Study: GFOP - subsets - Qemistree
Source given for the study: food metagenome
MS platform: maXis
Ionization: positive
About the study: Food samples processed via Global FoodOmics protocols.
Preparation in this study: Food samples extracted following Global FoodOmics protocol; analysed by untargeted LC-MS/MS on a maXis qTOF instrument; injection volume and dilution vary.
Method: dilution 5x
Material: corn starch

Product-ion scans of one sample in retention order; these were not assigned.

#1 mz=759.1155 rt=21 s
```
623.0272 (160)
622.0291 (999)
138.0899 (116)
137.0638 (43)
136.0621 (245)
121.0641 (414)
```

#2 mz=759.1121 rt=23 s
```
623.0292 (162)
622.0277 (999)
138.0911 (175)
121.0646 (310)
```

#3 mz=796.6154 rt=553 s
```
796.6256 (150)
310.3111 (103)
185.0781 (51)
184.0725 (999)
```

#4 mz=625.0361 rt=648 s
```
623.0316 (176)
622.0290 (999)
540.0062 (103)
```

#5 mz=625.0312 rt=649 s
```
623.0316 (171)
622.0287 (999)
540.0057 (100)
```

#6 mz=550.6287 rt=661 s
```
550.6304 (999)
494.0024 (116)
```

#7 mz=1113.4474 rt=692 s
```
1113.4500 (240)
309.2720 (55)
308.2668 (218)
307.2624 (999)
263.2355 (122)
245.2256 (113)
239.1512 (57)
195.1211 (52)
177.1137 (46)
133.0870 (56)
```

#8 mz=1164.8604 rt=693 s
```
1164.8597 (569)
1162.8406 (51)
1161.7831 (50)
1141.7252 (60)
1113.7985 (53)
309.2779 (140)
308.2661 (301)
307.2625 (999)
263.2366 (198)
246.2311 (51)
245.2258 (65)
239.1462 (54)
195.1207 (53)
133.0847 (62)
```

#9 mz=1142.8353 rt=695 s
```
1142.8439 (506)
1141.3126 (76)
1095.6984 (61)
309.2781 (135)
308.2642 (218)
307.2635 (999)
281.2524 (47)
264.2411 (46)
263.2384 (300)
245.2251 (108)
177.1103 (44)
133.0852 (61)
89.0620 (42)
```

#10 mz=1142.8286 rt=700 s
```
1142.8351 (466)
1140.8177 (40)
1095.6908 (61)
351.2866 (41)
309.2740 (159)
308.2654 (265)
307.2627 (999)
263.2378 (177)
245.2249 (140)
177.1124 (43)
133.0849 (58)
89.0605 (50)
```

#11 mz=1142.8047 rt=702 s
```
1142.8108 (448)
1095.7083 (48)
309.2798 (177)
308.2663 (193)
307.2642 (999)
283.1738 (46)
281.2471 (58)
264.2386 (58)
263.2375 (285)
245.2232 (66)
239.1497 (62)
177.1105 (57)
133.0856 (90)
95.0816 (53)
```

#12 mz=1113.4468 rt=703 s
```
1113.4489 (281)
1109.3575 (40)
1054.7496 (41)
308.2659 (230)
307.2642 (999)
263.2393 (217)
245.2277 (108)
195.1219 (58)
177.1136 (48)
133.0858 (105)
123.1161 (53)
89.0595 (47)
```
